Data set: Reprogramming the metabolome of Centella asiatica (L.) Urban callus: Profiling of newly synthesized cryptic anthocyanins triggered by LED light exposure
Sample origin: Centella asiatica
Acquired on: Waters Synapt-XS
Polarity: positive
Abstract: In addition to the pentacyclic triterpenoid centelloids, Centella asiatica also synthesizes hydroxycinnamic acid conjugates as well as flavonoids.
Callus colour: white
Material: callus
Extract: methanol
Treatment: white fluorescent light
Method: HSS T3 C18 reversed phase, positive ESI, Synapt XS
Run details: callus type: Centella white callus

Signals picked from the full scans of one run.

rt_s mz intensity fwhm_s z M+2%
564 171.166 2.4e2 9 - -
564 342.139 3.7e2 2 - -
564 548.667 3.5e2 5 - -
565 784.303 2.3e2 3 - -
565 259.226 7.5e2 2 - -
565 584.699 6.7e2 5 1 -
565 747.254 2.8e2 2 1 -
565 784.285 2.7e2 3 - -
565 656.323 2.5e2 3 - -
565 617.209 2.3e2 2 1 -
565 421.328 2.3e2 2 - -
566 784.270 2.6e2 2 - -
566 476.220 2.3e2 2 - -
566 211.117 7.1e2 2 - -
566 603.190 4.3e2 3 - -
566 620.210 2.3e2 2 - -
566 481.178 5.2e2 2 - -
566 747.243 2.5e2 3 - -
566 200.007 2.3e2 14 - -
566 585.200 4.7e2 1 - -
566 535.165 3.3e2 2 - -
567 331.188 3.7e2 1 - -
567 561.255 2.7e2 2 - -
567 355.146 2.2e2 1 - -
567 500.178 6.8e2 3 - -
567 692.288 5.9e2 2 - -
567 519.198 5.3e2 3 1 -
567 579.256 2.8e2 3 1 -
567 277.157 2.6e2 2 - -
567 549.212 2.5e2 3 - -
567 441.145 4.8e2 3 - -
567 337.127 2.8e2 2 - -
567 411.129 2.6e2 4 - -
567 585.190 5.0e2 3 - -
567 251.150 4.2e2 2 - -
567 707.262 2.2e2 3 - -
568 423.134 6.2e2 5 - -
568 529.250 3.0e2 3 - -
568 620.218 2.2e2 2 - -
568 181.067 5.3e2 3 - -
568 585.177 3.3e2 2 1 -
568 355.137 3.1e2 3 - -
568 537.237 2.2e2 3 - -
568 267.143 2.2e2 2 - -
569 224.153 2.6e2 1 - -
569 280.120 2.2e2 1 - -
569 515.128 4.4e2 2 - -
569 231.074 3.0e2 3 - -
569 692.276 2.5e2 1 - -
569 409.130 2.2e2 3 - -
569 358.184 4.3e2 2 - -
569 464.328 4.0e2 2 - -
570 410.186 4.9e2 2 - -
570 464.343 3.2e2 2 - -
570 661.274 5.0e2 2 - -
570 401.218 5.8e2 2 - -
570 219.125 4.3e2 3 - -
570 639.285 4.3e2 3 1 -
570 537.179 3.4e2 4 1 -
570 656.309 2.7e2 3 - -
571 219.122 5.0e2 3 - -
571 568.290 4.1e2 2 - -
571 656.325 2.5e2 3 1 -
571 371.185 7.0e2 2 - -
571 353.173 6.2e2 1 - -
571 573.243 2.6e2 2 - -
571 365.215 4.3e2 2 1 -
571 478.313 2.8e2 2 - -
571 280.123 2.8e2 12 - -
571 548.162 2.3e2 2 - -
572 509.150 3.9e2 2 - -
572 936.423 3.4e2 3 - -
572 365.210 3.2e2 2 - -
572 936.461 3.7e2 2 - -
572 325.172 3.3e2 2 - -
572 690.329 4.1e2 3 - -
572 509.142 3.6e2 3 1 -
572 721.375 3.3e2 2 - -
572 621.224 3.2e2 2 - -
573 721.330 5.8e2 1 1 -
573 375.217 5.4e2 3 1 -
573 722.345 2.6e2 3 - -
573 361.198 3.9e2 3 - -
573 411.122 2.8e2 1 - -
573 164.059 5.9e2 4 - -
573 419.227 2.3e2 3 - -
573 182.072 3.1e2 4 - -
574 1043.328 3.1e2 3 - -
574 1208.404 4.8e2 3 1 -
574 411.130 3.3e2 2 - -
574 765.237 2.9e2 3 1 -
574 224.149 2.8e2 8 - -
574 1043.310 2.2e2 3 1 -
574 261.086 7.6e2 3 - -
574 222.099 4.8e2 4 - -
574 1043.353 2.7e2 3 - -
574 1208.360 3.8e2 3 - -
574 625.170 3.6e2 3 1 -
574 457.186 3.5e2 2 - -
574 621.211 2.8e2 3 - -
